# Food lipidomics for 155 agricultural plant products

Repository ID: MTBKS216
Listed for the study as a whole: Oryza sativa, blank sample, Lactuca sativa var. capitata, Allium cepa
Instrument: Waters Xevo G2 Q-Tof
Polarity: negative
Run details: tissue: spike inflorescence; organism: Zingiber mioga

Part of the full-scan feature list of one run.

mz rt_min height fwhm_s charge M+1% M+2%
683.4163 2.78 4.1e2 2 - - -
705.4451 2.78 3.4e2 2 - - -
144.9234 2.78 2.9e2 5 - - -
814.2606 2.78 9.2e2 4 - - -
692.4420 2.78 7.2e2 3 - - -
109.0401 2.78 5.2e2 1 - - -
688.4670 2.78 4.9e2 4 - - -
116.9298 2.78 3.2e2 4 - - -
806.5094 2.78 2.7e2 3 - - -
430.2770 2.78 4.6e2 3 - - -
653.4294 2.79 9.9e2 5 - - -
671.4146 2.79 8.9e2 4 - - -
630.4204 2.79 8.1e2 10 - - -
676.4346 2.79 6.2e2 4 - - -
649.4183 2.79 4.2e2 4 - - -
159.9765 2.79 3.8e2 5 - - -
796.4121 2.79 2.9e2 3 - - -
293.2123 2.79 7.0e2 2 - - -
719.4723 2.79 5.7e2 3 - - -
798.4402 2.79 4.4e2 2 - - -
717.4402 2.80 8.6e2 4 - - -
142.8832 2.80 3.9e2 8 - - -
322.7164 2.80 3.2e2 3 - - -
773.5087 2.80 2.9e2 5 - - -
797.4265 2.81 8.4e2 2 - - -
689.4271 2.81 8.0e2 3 - - -
676.4434 2.81 5.0e2 4 - - -
365.2383 2.81 4.2e2 3 - - -
257.8232 2.81 4.0e2 3 - - -
162.8401 2.81 3.5e2 7 - - -
605.4449 2.81 3.2e2 4 - - -
687.4091 2.82 8.0e2 5 - - -
331.1887 2.82 3.3e2 4 - - -
780.3446 2.82 2.9e2 4 - - -
299.2022 2.83 4.8e2 3 - - -
633.4223 2.83 4.7e2 10 - - -
159.9793 2.83 4.5e2 6 - - -
704.4557 2.83 3.4e2 6 - - -
142.8795 2.83 2.8e2 4 - - -
363.2200 2.84 1.1e3 6 - - -
797.4403 2.84 7.5e2 3 - - -
743.4981 2.84 4.9e2 4 - - -
160.8420 2.84 4.8e2 7 - - -
719.4579 2.84 3.9e2 6 - - -
717.4506 2.85 9.2e2 9 - - -
795.4146 2.85 6.1e2 3 - - -
335.2231 2.85 3.7e2 7 - - -
680.4580 2.86 7.9e2 2 - - -
472.3411 2.86 5.9e2 3 - - -
729.4837 2.86 3.3e2 5 - - -
602.4227 2.86 2.7e2 6 - - -
649.4098 2.87 9.3e2 5 - - -
382.2756 2.87 9.1e2 5 - - -
814.2739 2.87 8.1e2 9 - - -
745.4755 2.87 6.6e2 4 - - -
712.4698 2.87 5.8e2 6 - - -
813.2805 2.87 4.4e2 4 - - -
692.4269 2.87 4.2e2 5 - - -
748.4754 2.87 3.4e2 5 - - -
749.4041 2.87 3.1e2 6 - - -
690.4721 2.87 4.5e2 3 - - -
835.4258 2.87 4.3e2 5 - - -
586.4276 2.87 3.7e2 3 - - -
716.4373 2.88 8.4e2 4 - - -
456.3468 2.88 8.2e2 6 - - -
365.2343 2.88 6.0e2 6 - - -
743.4788 2.89 1.0e3 4 - - -
736.4963 2.89 4.1e2 5 - - -
650.4233 2.89 4.0e2 4 - - -
756.5093 2.89 3.7e2 5 - - -
699.4687 2.90 9.3e2 4 - - -
648.4563 2.90 8.0e2 6 - - -
733.4390 2.90 6.9e2 5 - - -
316.1887 2.90 3.9e2 5 - - -
201.8031 2.90 3.4e2 3 - - -
760.4634 2.91 8.5e2 12 - - -
746.4965 2.91 6.6e2 4 - - -
507.3920 2.91 6.0e2 4 - - -
671.4175 2.91 5.0e2 5 - - -
694.4742 2.91 3.0e2 4 - - -
744.4810 2.93 9.9e2 8 - - -
711.4554 2.93 9.3e2 7 - - -
702.4522 2.93 7.5e2 8 - - -
814.2592 2.93 5.6e2 7 - - -
780.4876 2.93 4.1e2 4 - - -
676.4244 2.93 4.0e2 4 - - -
676.4614 2.93 3.8e2 3 - - -
796.4184 2.93 2.8e2 4 - - -
699.4428 2.94 1.0e3 2 - - -
747.5195 2.94 2.8e2 4 - - -
664.4543 2.94 6.7e2 3 - - -
363.2142 2.94 5.1e2 4 - - -
762.4860 2.94 5.1e2 4 - - -
708.4825 2.94 4.5e2 6 - - -
144.9283 2.94 3.1e2 5 - - -
761.4616 2.95 7.2e2 2 - - -
559.3159 2.95 6.8e2 4 - - -
662.4397 2.95 6.1e2 3 - - -
831.4851 2.95 4.0e2 3 - - -
588.4240 2.95 3.9e2 2 - - -
804.5076 2.95 3.1e2 2 - - -
199.8062 2.95 1.0e3 8 - - -
680.4483 2.95 7.3e2 7 - - -
632.4251 2.95 5.2e2 5 - - -
877.5308 2.95 4.8e2 1 - - -
833.5028 2.95 4.4e2 3 - - -
685.4696 2.95 3.7e2 2 - - -
618.4146 2.95 3.5e2 4 - - -
687.3959 2.96 5.4e2 3 - - -
695.4588 2.96 5.2e2 2 - - -
671.4650 2.96 5.0e2 5 - - -
749.3943 2.96 4.3e2 2 - - -
773.4504 2.96 4.3e2 7 - - -
734.4942 2.96 3.0e2 1 - - -
162.8399 2.96 2.9e2 1 - - -
617.4381 2.96 1.0e3 5 1 44 -
636.4458 2.96 6.8e2 2 - - -
670.4291 2.96 3.3e2 2 - - -
700.4459 2.97 7.0e2 4 - - -
732.4735 2.97 6.7e2 3 - - -
472.3472 2.97 5.8e2 2 - - -
857.4460 2.97 4.3e2 2 - - -
255.8251 2.97 4.3e2 1 - - -
731.4747 2.97 2.8e2 3 - - -
699.4738 2.97 9.9e2 3 - - -
909.3561 2.97 7.5e2 4 - - -
700.4678 2.97 6.9e2 2 - - -
663.4610 2.97 4.7e2 1 - - -
679.4307 2.97 4.5e2 4 - - -
379.2091 2.97 3.5e2 3 - - -
634.4399 2.97 8.9e2 4 - - -
847.4922 2.97 6.7e2 4 - - -
867.4977 2.97 6.7e2 4 - - -
813.2670 2.97 3.4e2 2 - - -
144.8778 2.98 5.0e2 2 - - -
730.4842 2.98 4.1e2 5 - - -
833.4911 2.98 4.4e2 2 - - -
813.5124 2.98 3.2e2 3 - - -
764.5031 2.98 3.2e2 2 - - -
618.4459 2.98 2.7e2 2 - - -
315.1943 2.99 7.8e2 4 - - -
633.4292 2.99 5.9e2 2 - - -
846.4758 2.99 5.1e2 3 - - -
381.1725 2.99 4.7e2 2 - - -
586.4339 2.99 4.6e2 2 - - -
766.4863 2.99 4.2e2 2 - - -
741.4801 2.99 3.7e2 6 - - -
736.4452 2.99 3.5e2 3 - - -
508.3882 2.99 8.0e2 1 - - -
849.4405 2.99 7.1e2 2 - - -
750.5302 2.99 6.8e2 2 - - -
784.4959 2.99 5.3e2 3 - - -
803.5073 2.99 4.5e2 1 - - -
912.3538 2.99 3.7e2 2 - - -
122.0331 2.99 2.8e2 2 - - -
379.2179 2.99 2.7e2 3 - - -
605.4100 3.00 6.9e2 2 - - -
745.4847 3.00 5.8e2 2 - - -
674.4339 3.00 4.5e2 3 - - -
913.3615 3.00 3.6e2 3 - - -
677.4379 3.00 2.9e2 4 - - -
505.3722 3.00 2.7e2 4 - - -
636.4413 3.00 5.9e2 4 - - -
716.4861 3.00 5.7e2 2 - - -
221.8408 3.00 4.6e2 4 - - -
767.4641 3.00 4.5e2 2 - - -
755.4938 3.00 4.3e2 3 - - -
551.3714 3.00 3.7e2 3 - - -
299.1977 3.00 3.6e2 3 - - -
430.2916 3.00 3.2e2 2 - - -
786.5034 3.00 3.0e2 3 - - -
766.4702 3.00 6.9e2 4 - - -
660.4580 3.00 5.6e2 2 - - -
632.4358 3.01 7.9e2 3 - - -
711.4525 3.01 6.9e2 2 - - -
812.5160 3.01 6.8e2 2 - - -
680.4436 3.01 6.7e2 5 - - -
714.4194 3.01 5.4e2 4 - - -
697.4324 3.01 4.4e2 5 - - -
765.4978 3.01 3.6e2 3 - - -
768.4800 3.01 2.9e2 2 - - -
761.4818 3.01 4.6e2 3 - - -
713.4399 3.02 3.2e2 2 - - -
635.4374 3.02 7.0e2 2 - - -
315.1990 3.02 4.5e2 4 - - -
882.5489 3.02 4.3e2 2 - - -
702.4299 3.02 4.2e2 1 - - -
835.5206 3.02 3.9e2 1 - - -
781.4883 3.02 3.3e2 3 - - -
817.5142 3.02 2.8e2 2 - - -
365.2351 3.03 3.1e2 1 - - -
763.5004 3.03 2.9e2 3 - - -
199.8074 3.03 7.5e2 3 - - -
605.4147 3.03 4.2e2 1 - - -
793.4814 3.03 4.2e2 2 - - -
728.4703 3.03 3.6e2 3 - - -
663.4689 3.03 8.5e2 1 - - -
603.4179 3.03 5.9e2 2 - - -
695.4717 3.03 5.1e2 2 - - -
679.4476 3.03 4.2e2 3 - - -
363.2110 3.03 3.0e2 2 - - -
698.4114 3.04 7.1e2 3 - - -
637.4442 3.04 5.6e2 2 - - -
397.2996 3.04 5.0e2 2 - - -
812.4971 3.04 4.4e2 2 - - -
618.4321 3.04 3.9e2 2 - - -
320.7147 3.04 3.8e2 5 - - -
709.4848 3.04 3.3e2 2 - - -
633.4297 3.04 7.7e2 2 - - -
746.4821 3.04 7.1e2 1 - - -
442.3427 3.04 5.5e2 2 - - -
764.4824 3.04 4.5e2 2 - - -
823.4715 3.05 7.1e2 7 - - -
694.4687 3.05 4.8e2 1 - - -
221.8468 3.05 3.9e2 4 - - -
690.4628 3.05 3.0e2 3 - - -
847.5198 3.05 2.9e2 6 - - -
159.9740 3.05 2.7e2 4 - - -
748.5005 3.05 1.0e3 3 - - -
631.4239 3.05 5.5e2 1 - - -
701.4474 3.05 3.8e2 2 - - -
850.4853 3.05 3.2e2 3 - - -
123.0567 3.05 2.8e2 3 - - -
822.4671 3.06 6.3e2 3 - - -
743.4747 3.06 5.9e2 2 - - -
633.4156 3.06 4.5e2 3 - - -
732.5000 3.06 3.9e2 1 - - -
798.4992 3.06 3.8e2 5 - - -
142.8845 3.06 3.2e2 6 - - -
752.3500 3.06 3.1e2 4 - - -
144.9238 3.06 3.0e2 2 - - -
700.4698 3.06 9.1e2 4 - - -
257.8199 3.06 5.2e2 3 - - -
716.4989 3.06 5.1e2 3 - - -
808.4548 3.06 4.6e2 3 - - -
191.0231 3.06 3.9e2 2 - - -
687.3975 3.06 3.8e2 4 - - -
715.4260 3.07 6.1e2 2 - - -
635.4306 3.07 4.3e2 4 - - -
363.2167 3.07 4.0e2 3 - - -
136.0511 3.07 3.2e2 3 - - -
144.8803 3.07 2.8e2 4 - - -
708.4837 3.07 7.0e2 7 1 58 -
801.4969 3.07 6.6e2 4 - - -
655.4381 3.07 4.1e2 5 - - -
745.4927 3.07 3.2e2 5 - - -
747.5055 3.08 5.8e2 3 - - -
686.4431 3.08 3.3e2 4 - - -
713.4586 3.08 3.3e2 2 - - -
823.3100 3.08 2.7e2 2 - - -
656.4533 3.09 7.6e2 3 - - -
602.4210 3.09 5.8e2 2 - - -
160.8399 3.09 5.4e2 7 - - -
746.5044 3.09 5.0e2 4 - - -
632.4366 3.09 4.0e2 4 - - -
319.2248 3.09 3.9e2 4 - - -
861.5458 3.10 7.1e2 3 - - -
664.4629 3.10 6.2e2 6 - - -
702.4703 3.10 4.7e2 3 - - -
730.5022 3.10 3.6e2 3 - - -
684.4448 3.11 5.5e2 5 - - -
688.4475 3.11 4.4e2 3 - - -
162.8377 3.11 3.4e2 3 - - -
648.4639 3.11 8.0e2 6 - - -
711.4617 3.11 7.2e2 4 - - -
930.6155 3.11 3.3e2 2 - - -
736.4942 3.12 3.8e2 2 - - -
780.4826 3.12 3.4e2 5 - - -
777.4986 3.12 2.8e2 3 - - -
758.4747 3.13 8.4e2 6 - - -
685.4526 3.13 5.5e2 2 - - -
299.2034 3.13 3.8e2 5 - - -
731.5006 3.14 4.4e2 4 - - -
764.4943 3.14 4.0e2 5 - - -
831.5151 3.14 2.8e2 3 - - -
826.5082 3.15 2.7e2 2 - - -
849.5112 3.15 5.7e2 3 - - -
363.2172 3.15 3.5e2 3 - - -
835.5214 3.15 3.4e2 2 - - -
144.9237 3.15 3.1e2 3 - - -
819.5148 3.15 2.8e2 3 - - -
697.4734 3.15 5.4e2 3 - - -
680.4456 3.15 4.0e2 1 - - -
662.4525 3.16 1.0e3 1 - - -
221.8450 3.16 7.9e2 2 - - -
759.4740 3.16 6.4e2 2 - - -
699.4360 3.16 5.0e2 2 - - -
671.4599 3.16 5.0e2 4 - - -
679.4309 3.16 4.4e2 2 - - -
730.4916 3.16 4.1e2 2 - - -
630.3883 3.16 3.6e2 2 - - -
583.3819 3.16 3.3e2 2 - - -
884.5551 3.16 3.2e2 5 - - -
716.4926 3.17 9.0e2 1 - - -
815.4996 3.17 8.0e2 5 - - -
219.8474 3.17 7.8e2 13 - - -
782.4962 3.17 6.3e2 2 1 47 87
698.4444 3.17 6.2e2 2 - - -
727.4829 3.17 3.8e2 3 - - -
794.5069 3.17 3.6e2 3 - - -
819.4300 3.17 3.2e2 3 - - -
748.5085 3.17 3.1e2 8 - - -
199.8046 3.18 7.3e2 2 - - -
728.4819 3.18 4.9e2 3 - - -
708.4716 3.18 4.2e2 4 - - -
142.8831 3.18 3.8e2 4 - - -
839.5332 3.18 3.5e2 2 - - -
715.4692 3.18 2.7e2 4 - - -
718.5072 3.18 6.0e2 3 - - -
101.9361 3.18 2.7e2 3 - - -
674.4681 3.18 6.0e2 3 - - -
816.4907 3.18 5.5e2 2 - - -
701.4445 3.18 4.8e2 4 - - -
322.7219 3.18 4.3e2 2 - - -
327.2876 3.20 1.0e3 1 - - -
727.5011 3.20 7.0e2 3 1 47 -
201.8052 3.20 3.4e2 4 - - -
257.8211 3.20 2.8e2 3 - - -
734.4873 3.20 1.1e3 2 - - -
509.3937 3.20 3.8e2 2 - - -
787.5485 3.20 3.3e2 3 - - -
335.2221 3.20 3.1e2 2 - - -
783.5140 3.21 7.1e2 2 - - -
827.4913 3.21 4.8e2 2 - - -
727.5108 3.21 2.7e2 3 - - -
299.2037 3.21 3.6e2 3 - - -
106.0406 3.21 3.3e2 2 - - -
695.4632 3.22 6.8e2 2 - - -
674.4348 3.22 4.8e2 2 - - -
630.4268 3.22 3.6e2 1 - - -
762.4815 3.22 2.9e2 3 - - -
866.5471 3.22 4.8e2 3 - - -
664.4700 3.22 4.2e2 3 - - -
766.4698 3.22 4.1e2 2 - - -
819.5008 3.22 3.7e2 2 - - -
159.9768 3.22 2.9e2 4 - - -
700.4559 3.23 8.5e2 7 - - -
617.4430 3.23 7.7e2 9 - - -
804.4785 3.23 6.0e2 4 - - -
822.4665 3.23 5.3e2 5 - - -
719.5166 3.23 4.4e2 4 - - -
160.8441 3.23 2.6e2 4 - - -
697.4662 3.23 6.1e2 2 - - -
635.4278 3.23 3.6e2 5 - - -
616.4395 3.24 1.1e3 5 - - -
142.8812 3.24 4.4e2 1 - - -
716.4804 3.24 4.4e2 4 - - -
632.4270 3.24 3.4e2 5 - - -
744.4881 3.25 8.3e2 3 1 44 -
221.8412 3.25 6.9e2 4 - - -
832.4608 3.25 6.7e2 5 - - -
199.8048 3.25 6.3e2 7 - - -
790.5042 3.25 3.1e2 4 - - -
841.4890 3.26 4.9e2 3 - - -
101.9344 3.26 4.2e2 4 - - -
811.5588 3.26 3.1e2 2 - - -
759.4796 3.27 3.0e2 3 - - -
508.3969 3.27 5.2e2 2 - - -
718.5041 3.27 3.6e2 3 - - -
319.2235 3.28 3.5e2 5 - - -
785.5070 3.29 4.0e2 6 - - -
299.1986 3.29 3.8e2 4 - - -
803.4893 3.29 3.0e2 1 - - -
698.4592 3.30 9.6e2 7 - - -
781.5137 3.30 4.5e2 4 - - -
823.4776 3.30 3.2e2 4 - - -
859.5605 3.30 3.1e2 9 - - -
731.5092 3.30 9.6e2 3 - - -
764.4930 3.30 9.1e2 6 - - -
671.4587 3.30 6.5e2 13 - - -
811.5638 3.30 3.4e2 3 - - -
708.4924 3.31 6.3e2 5 - - -
634.4083 3.31 4.3e2 2 - - -
716.4940 3.31 6.1e2 9 - - -
322.7132 3.31 4.0e2 3 - - -
701.4663 3.31 3.9e2 4 - - -
630.4117 3.32 3.4e2 3 - - -
333.2029 3.32 3.4e2 2 - - -
397.2628 3.32 3.1e2 4 - - -
842.5515 3.32 2.9e2 2 - - -
219.8450 3.33 5.6e2 8 - - -
766.4981 3.33 5.5e2 4 - - -
804.5018 3.33 4.9e2 2 - - -
651.4256 3.33 4.4e2 3 - - -
774.4947 3.33 3.6e2 2 - - -
835.5323 3.33 3.6e2 3 - - -
825.5792 3.34 6.9e2 3 - - -
758.4735 3.34 6.9e2 8 1 76 -
101.9313 3.34 6.2e2 2 - - -
633.4373 3.34 5.8e2 6 - - -
709.4946 3.34 4.4e2 2 - - -
805.5125 3.34 4.3e2 3 - - -
159.9763 3.34 3.9e2 2 - - -
320.7163 3.34 3.3e2 4 - - -
738.4997 3.34 9.0e2 3 1 66 -
671.4753 3.34 6.3e2 2 - - -
772.5142 3.34 5.6e2 1 - - -
831.5057 3.34 5.0e2 3 - - -
816.5255 3.34 4.9e2 2 - - -
284.2616 3.34 4.6e2 3 - - -
